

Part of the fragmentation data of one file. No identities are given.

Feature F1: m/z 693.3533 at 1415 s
664.347|33 / 663.336|19 / 612.331|24 / 584.291|34 / 583.316|18 / 579.281|35 / 549.255|20 / 548.221|36 / 506.212|24 / 471.233|16 / 433.169|18 / 391.236|100 / 371.171|16 / 361.200|16 / 331.166|21 / 317.196|17 / 316.136|37 / 305.153|16 / 303.158|32 / 291.177|16 / 277.170|16 / 262.160|22 / 251.103|42 / 250.063|17 / 249.153|19 / 239.152|40 / 219.081|18 / 202.073|16 / 184.115|28 / 174.054|20 / 169.084|23 / 157.056|16 / 136.108|35 / 134.097|76 / 130.065|35 / 124.114|17

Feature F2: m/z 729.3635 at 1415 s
729.355|100 / 715.394|3 / 715.295|2 / 714.361|2 / 713.351|6 / 713.216|3 / 712.788|3 / 712.360|27 / 711.347|50 / 711.125|3 / 646.622|7 / 626.360|2 / 613.297|2 / 591.249|2 / 389.189|6 / 387.165|2 / 377.221|3 / 375.195|2 / 361.138|3 / 353.210|4 / 351.165|2 / 347.158|5 / 294.144|2 / 287.148|3 / 278.102|4 / 264.113|3 / 255.106|4 / 250.088|2 / 236.129|2 / 234.091|4 / 218.092|4 / 194.089|9 / 183.099|2 / 167.072|5 / 137.117|4 / 128.045|3

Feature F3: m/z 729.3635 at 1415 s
729.358|29 / 718.889|3 / 715.934|2 / 714.373|11 / 713.912|2 / 713.348|11 / 712.351|45 / 711.355|100 / 697.339|3 / 621.291|2 / 616.225|2 / 576.216|3 / 466.215|2 / 445.158|3 / 420.236|4 / 419.198|12 / 407.228|2 / 361.341|2 / 353.218|9 / 343.181|7 / 329.130|2 / 315.107|2 / 309.177|3 / 307.180|3 / 305.137|5 / 256.155|2 / 250.227|2 / 240.160|11 / 239.147|5 / 233.109|2 / 168.072|2 / 148.070|4 / 144.070|11 / 130.057|3 / 124.108|5 / 117.070|3

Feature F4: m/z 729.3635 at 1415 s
729.366|100 / 714.344|18 / 712.363|25 / 711.342|33 / 703.869|9 / 698.287|12 / 697.341|25 / 671.268|17 / 670.292|9 / 641.289|10 / 628.345|6 / 547.242|5 / 529.263|5 / 500.534|5 / 459.162|5 / 393.187|17 / 384.149|7 / 379.144|7 / 377.178|11 / 373.789|5 / 369.140|6 / 367.089|7 / 365.170|6 / 362.129|21 / 349.171|14 / 335.136|8 / 333.158|14 / 320.100|7 / 297.191|16 / 291.186|13 / 277.145|17 / 271.105|9 / 246.124|10 / 197.105|8 / 182.097|11 / 144.085|17

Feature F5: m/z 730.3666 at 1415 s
730.366|100 / 728.356|1 / 727.356|2

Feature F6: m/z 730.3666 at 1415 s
730.369|63 / 715.039|6 / 714.917|9 / 714.355|13 / 714.255|12 / 714.194|9 / 713.351|34 / 712.348|100 / 711.342|27 / 656.069|15 / 646.235|9 / 628.294|10 / 584.560|12 / 494.207|7 / 491.707|7 / 483.793|14 / 479.784|26 / 461.308|6 / 461.220|14 / 455.225|7 / 424.243|9 / 419.182|10 / 401.148|7 / 390.167|13 / 354.220|16 / 353.226|24 / 319.130|20 / 309.330|7 / 259.130|19 / 220.089|12 / 218.094|22 / 170.096|17 / 160.076|9 / 131.072|10 / 124.105|12 / 109.080|23

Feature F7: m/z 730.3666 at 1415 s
730.362|100 / 718.296|11 / 716.209|5 / 714.367|7 / 713.357|31 / 712.356|41 / 687.289|8 / 628.330|5 / 627.365|5 / 624.301|7 / 590.266|5 / 562.697|5 / 553.279|5 / 503.238|13 / 490.474|4 / 442.188|5 / 393.180|8 / 365.214|5 / 310.158|15 / 279.129|11 / 265.108|14 / 263.147|10 / 258.104|4 / 240.157|20 / 239.142|15 / 236.142|7 / 205.084|9 / 195.091|12 / 183.141|5 / 183.103|38 / 172.076|4 / 167.073|10 / 156.099|8 / 144.089|4 / 125.113|13 / 105.072|15

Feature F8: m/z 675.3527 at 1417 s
675.354|100 / 673.351|15

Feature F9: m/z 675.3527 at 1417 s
635.159|16 / 615.306|20 / 557.260|13 / 522.216|13 / 480.175|13 / 439.234|18 / 429.209|18 / 426.212|12 / 411.185|100 / 379.148|27 / 354.198|19 / 352.187|16 / 331.197|23 / 307.177|13 / 307.141|20 / 303.174|13 / 289.144|15 / 286.127|52 / 255.113|14 / 253.172|28 / 252.149|21 / 239.084|33 / 237.113|16 / 227.117|25 / 225.127|43 / 223.120|48 / 208.106|53 / 196.110|22 / 178.057|20 / 159.092|32 / 158.093|19 / 156.078|25 / 136.111|59 / 132.077|14 / 124.113|38 / 114.029|16

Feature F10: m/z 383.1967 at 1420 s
383.196|100 / 382.194|19

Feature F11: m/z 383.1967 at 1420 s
383.193|11 / 367.217|11 / 365.190|12 / 337.162|23 / 333.156|50 / 327.136|14 / 324.172|13 / 323.173|60 / 308.116|13 / 305.151|39 / 290.125|24 / 277.172|53 / 274.115|19 / 249.135|35 / 239.128|14 / 235.137|11 / 234.121|12 / 233.118|11 / 229.088|16 / 214.100|21 / 209.110|35 / 208.111|14 / 197.115|22 / 195.058|12 / 188.070|34 / 185.128|17 / 180.073|20 / 178.079|26 / 159.097|28 / 158.095|100 / 156.075|51 / 151.100|23 / 144.078|37 / 131.043|14 / 130.076|15 / 129.078|24

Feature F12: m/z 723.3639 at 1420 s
723.364|100 / 720.367|7 / 719.366|10 / 718.368|7 / 717.369|13 / 716.367|11 / 715.359|15 / 714.364|17 / 713.367|12 / 712.360|18 / 711.354|34 / 710.355|10 / 709.351|19

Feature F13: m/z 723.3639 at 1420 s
723.363|58 / 693.281|20 / 609.293|33 / 608.289|38 / 605.256|30 / 590.289|86 / 581.259|24 / 579.285|32 / 564.219|34 / 559.270|62 / 554.226|26 / 538.266|24 / 538.180|27 / 466.750|25 / 422.139|22 / 391.202|19 / 366.225|24 / 359.171|28 / 355.695|50 / 281.112|42 / 279.109|42 / 265.956|55 / 247.148|55 / 238.137|27 / 234.095|24 / 220.114|54 / 212.099|42 / 196.110|31 / 168.137|28 / 167.066|88 / 148.076|43 / 129.068|67 / 124.112|100 / 122.093|24 / 111.076|24 / 109.088|69

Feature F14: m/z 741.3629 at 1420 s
741.364|17 / 739.364|1 / 738.361|1 / 737.360|2 / 736.372|1 / 735.367|1 / 734.367|2 / 733.368|4 / 732.379|9 / 731.374|25 / 730.367|48 / 729.364|100 / 728.364|1 / 727.361|1 / 726.369|1 / 725.368|3 / 724.366|9 / 723.364|19 / 720.367|1 / 719.366|2 / 718.368|1 / 717.369|2 / 716.367|2 / 715.359|3 / 714.364|3 / 713.367|2 / 712.360|3 / 711.354|6 / 710.355|2 / 709.351|4

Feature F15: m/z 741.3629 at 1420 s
741.356|100 / 725.304|6 / 597.285|6 / 573.250|8 / 565.250|7 / 557.267|14 / 524.220|6 / 497.254|6 / 458.227|6 / 438.221|11 / 420.195|11 / 415.232|6 / 407.180|8 / 406.169|11 / 380.157|10 / 371.159|11 / 363.173|12 / 359.169|11 / 353.177|6 / 325.191|10 / 307.144|11 / 291.109|9 / 279.105|8 / 278.123|6 / 245.091|7 / 232.103|9 / 185.108|11 / 183.082|8 / 182.097|8 / 168.091|12 / 167.064|7 / 151.045|6 / 138.126|7 / 120.078|18 / 116.054|16 / 111.042|7

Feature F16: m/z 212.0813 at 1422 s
212.081|100

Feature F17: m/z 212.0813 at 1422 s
195.055|5 / 169.074|1 / 168.173|1 / 168.062|23 / 167.944|1 / 167.203|3 / 167.060|100 / 141.048|4 / 140.053|21

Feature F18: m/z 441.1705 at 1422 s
441.170|100

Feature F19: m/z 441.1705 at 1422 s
441.164|75 / 426.127|12 / 425.136|35 / 424.167|12 / 415.082|29 / 414.179|49 / 413.170|60 / 398.148|58 / 397.147|59 / 385.151|15 / 383.125|14 / 371.140|18 / 353.222|14 / 353.171|13 / 310.168|12 / 275.121|30 / 274.102|31 / 273.103|35 / 246.110|28 / 245.102|100 / 233.070|26 / 232.155|20 / 232.092|35 / 231.088|19 / 230.072|23 / 219.090|13 / 207.081|11 / 206.083|17 / 204.067|19 / 187.094|23 / 168.131|12 / 168.063|12 / 167.058|15 / 146.092|27 / 109.083|14 / 102.130|27

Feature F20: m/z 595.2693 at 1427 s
595.269|100 / 593.269|7

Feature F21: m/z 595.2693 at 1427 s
555.323|4 / 501.166|6 / 478.220|2 / 431.200|3 / 384.191|3 / 382.874|3 / 382.196|30 / 381.297|3 / 381.194|100 / 380.189|5 / 379.213|3 / 372.251|10 / 371.715|3 / 369.189|3 / 353.160|11 / 352.149|22 / 351.148|28 / 328.145|5 / 323.112|4 / 321.097|3 / 300.163|6 / 299.120|5 / 291.068|3 / 267.090|5 / 262.110|2 / 255.111|3 / 182.088|3 / 170.057|3 / 170.022|2 / 169.074|3 / 158.091|4 / 138.089|7 / 124.103|3 / 122.099|5 / 107.084|4 / 102.125|3

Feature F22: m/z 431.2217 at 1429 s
431.222|100

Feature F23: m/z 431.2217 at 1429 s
431.226|97 / 403.175|100 / 402.181|45 / 401.167|92 / 389.150|21 / 387.156|92 / 386.714|18 / 378.184|19 / 374.139|33 / 371.126|14 / 370.133|15 / 345.090|31 / 337.163|23 / 305.127|20 / 300.142|39 / 275.125|23 / 264.149|34 / 262.156|15 / 260.106|14 / 259.109|59 / 258.106|28 / 254.103|13 / 251.146|18 / 247.124|14 / 236.122|17 / 235.121|16 / 234.085|31 / 233.110|14 / 220.097|14 / 182.090|34 / 179.086|25 / 169.081|18 / 156.078|16 / 145.085|14 / 144.080|27 / 102.127|30

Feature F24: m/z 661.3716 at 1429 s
661.373|100

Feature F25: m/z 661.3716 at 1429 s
500.322|39 / 472.298|15 / 471.296|19 / 468.297|16 / 442.280|22 / 395.191|11 / 394.223|17 / 392.240|26 / 389.224|12 / 385.244|12 / 382.194|12 / 367.201|22 / 366.215|11 / 365.345|16 / 365.219|19 / 353.204|13 / 319.208|15 / 316.199|14 / 309.149|11 / 303.189|17 / 274.120|12 / 272.137|19 / 251.153|14 / 228.138|19 / 228.101|13 / 224.130|24 / 169.071|22 / 159.094|18 / 158.095|39 / 138.088|12 / 137.059|15 / 136.113|39 / 134.095|13 / 124.110|100 / 123.104|11 / 110.098|14

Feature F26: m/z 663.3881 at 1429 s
663.389|100

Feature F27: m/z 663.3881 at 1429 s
633.371|14 / 604.373|12 / 560.219|17 / 515.198|11 / 482.263|14 / 414.223|19 / 381.186|17 / 379.161|13 / 368.051|11 / 365.227|12 / 357.194|18 / 349.182|23 / 347.171|24 / 311.216|11 / 283.175|21 / 282.168|11 / 276.104|10 / 254.169|12 / 249.130|13 / 225.108|11 / 221.115|13 / 216.120|14 / 215.112|13 / 208.102|13 / 170.067|14 / 167.072|19 / 160.076|22 / 144.080|26 / 136.110|69 / 135.102|18 / 134.092|27 / 125.114|14 / 124.114|100 / 118.068|26 / 109.082|12 / 103.052|10

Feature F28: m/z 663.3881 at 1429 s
632.343|38 / 632.273|37 / 631.241|18 / 576.358|19 / 529.331|16 / 519.256|27 / 500.320|39 / 472.292|44 / 456.230|23 / 439.276|18 / 431.255|55 / 419.178|17 / 416.291|20 / 384.141|19 / 382.185|24 / 372.091|41 / 368.193|79 / 365.215|22 / 363.191|33 / 359.203|27 / 357.231|22 / 344.203|45 / 320.222|26 / 318.073|33 / 313.138|20 / 301.158|23 / 251.050|29 / 222.088|32 / 208.112|40 / 168.080|23 / 158.942|100 / 158.097|36 / 158.032|22 / 157.082|18 / 126.121|23 / 124.109|87

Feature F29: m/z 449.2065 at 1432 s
449.206|100

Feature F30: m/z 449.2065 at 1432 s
449.211|100 / 434.181|5 / 419.076|2 / 418.177|3 / 417.178|22 / 416.190|2 / 389.190|8 / 385.156|6 / 375.152|2 / 359.166|2 / 357.157|6 / 355.155|4 / 337.129|10 / 335.133|14 / 329.197|5 / 303.123|2 / 296.098|5 / 295.163|10 / 292.120|8 / 282.125|3 / 278.123|5 / 264.082|4 / 259.093|10 / 248.124|10 / 238.088|6 / 236.141|3 / 235.148|2 / 228.095|2 / 223.125|5 / 198.180|4 / 170.095|10 / 169.076|10 / 129.070|8 / 128.098|2 / 128.062|6 / 122.063|3

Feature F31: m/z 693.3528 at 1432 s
693.352|100 / 691.357|2 / 690.360|2 / 689.358|3 / 688.353|1 / 687.357|2 / 686.368|2 / 685.366|4 / 684.360|2 / 683.356|4

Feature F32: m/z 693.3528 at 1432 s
660.278|25 / 648.298|20 / 560.200|26 / 553.263|40 / 552.252|57 / 551.254|34 / 545.266|27 / 539.293|25 / 511.251|24 / 509.280|20 / 503.195|33 / 479.215|24 / 365.217|38 / 311.160|24 / 311.126|32 / 303.091|22 / 291.098|25 / 265.171|34 / 263.068|22 / 248.076|34 / 238.139|41 / 225.129|33 / 224.122|31 / 212.129|20 / 203.085|23 / 199.073|31 / 191.082|34 / 189.091|22 / 172.050|26 / 167.071|30 / 151.074|22 / 137.062|100 / 136.077|23 / 129.069|20 / 124.110|84 / 110.094|22

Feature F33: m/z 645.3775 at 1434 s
645.378|100

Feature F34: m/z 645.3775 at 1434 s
645.385|27 / 577.222|9 / 529.307|14 / 502.308|19 / 474.285|11 / 471.244|17 / 462.220|12 / 460.247|11 / 431.228|18 / 430.256|18 / 394.218|13 / 383.207|27 / 381.213|16 / 380.169|17 / 379.202|100 / 368.204|17 / 335.167|11 / 321.240|15 / 321.198|11 / 317.115|18 / 294.156|10 / 279.173|10 / 241.095|12 / 224.132|15 / 218.090|11 / 212.140|30 / 199.088|14 / 169.076|17 / 158.088|18 / 156.080|31 / 143.074|24 / 137.117|36 / 136.119|20 / 127.054|22 / 115.048|18 / 107.084|16

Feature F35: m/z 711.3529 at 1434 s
711.353|100 / 709.353|3

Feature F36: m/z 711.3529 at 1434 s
711.350|100 / 696.362|5 / 686.455|3 / 683.331|10 / 632.327|3 / 568.233|3 / 544.176|3 / 541.230|3 / 528.208|4 / 521.262|6 / 499.146|3 / 495.265|2 / 470.231|3 / 455.216|4 / 442.205|2 / 428.383|2 / 415.188|3 / 407.189|4 / 405.310|3 / 403.210|4 / 379.160|3 / 276.160|5 / 276.114|12 / 265.170|3 / 264.110|3 / 251.127|5 / 221.111|3 / 208.097|3 / 196.109|4 / 174.128|5 / 174.085|2 / 148.114|4 / 137.058|11 / 123.101|6 / 105.072|4 / 102.128|3

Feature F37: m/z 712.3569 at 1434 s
712.353|100 / 669.293|8 / 666.879|8 / 666.261|6 / 665.312|9 / 646.692|11 / 610.257|11 / 549.241|5 / 431.177|8 / 428.048|8 / 416.191|5 / 409.187|4 / 404.224|4 / 388.175|7 / 386.873|5 / 364.169|7 / 363.156|10 / 336.205|6 / 334.181|5 / 319.179|9 / 305.160|12 / 298.169|17 / 291.116|11 / 252.087|4 / 247.119|15 / 237.093|4 / 223.118|8 / 220.097|15 / 186.063|15 / 184.117|15 / 184.087|14 / 183.102|8 / 181.074|6 / 143.070|8 / 136.110|11 / 106.068|6

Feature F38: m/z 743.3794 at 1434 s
743.380|100

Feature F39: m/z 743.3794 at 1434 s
743.373|92 / 714.339|5 / 713.343|6 / 712.456|5 / 712.352|18 / 711.351|60 / 658.324|5 / 629.298|7 / 526.252|7 / 492.301|4 / 421.206|4 / 420.196|12 / 419.194|41 / 409.197|6 / 408.196|21 / 407.194|100 / 388.157|4 / 364.161|5 / 360.188|7 / 347.146|10 / 320.149|6 / 305.130|5 / 297.036|4 / 293.126|4 / 291.099|5 / 289.121|5 / 274.084|4 / 266.085|6 / 263.159|5 / 261.100|6 / 235.118|4 / 231.096|7 / 160.096|8 / 158.093|9 / 153.042|7 / 144.076|7

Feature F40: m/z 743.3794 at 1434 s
743.381|100 / 728.320|3 / 716.063|3 / 714.104|4 / 713.371|8 / 712.342|24 / 711.994|15 / 711.350|41 / 709.655|3 / 707.294|4 / 654.343|12 / 642.296|13 / 624.312|4 / 552.210|4 / 467.213|5 / 433.212|4 / 421.266|17 / 420.207|19 / 419.203|16 / 407.190|10 / 390.229|4 / 377.983|6 / 353.138|4 / 349.194|12 / 339.164|4 / 331.146|3 / 319.330|3 / 249.115|9 / 237.108|10 / 225.151|9 / 221.123|13 / 203.104|3 / 194.099|4 / 171.103|6 / 132.068|12 / 124.111|9
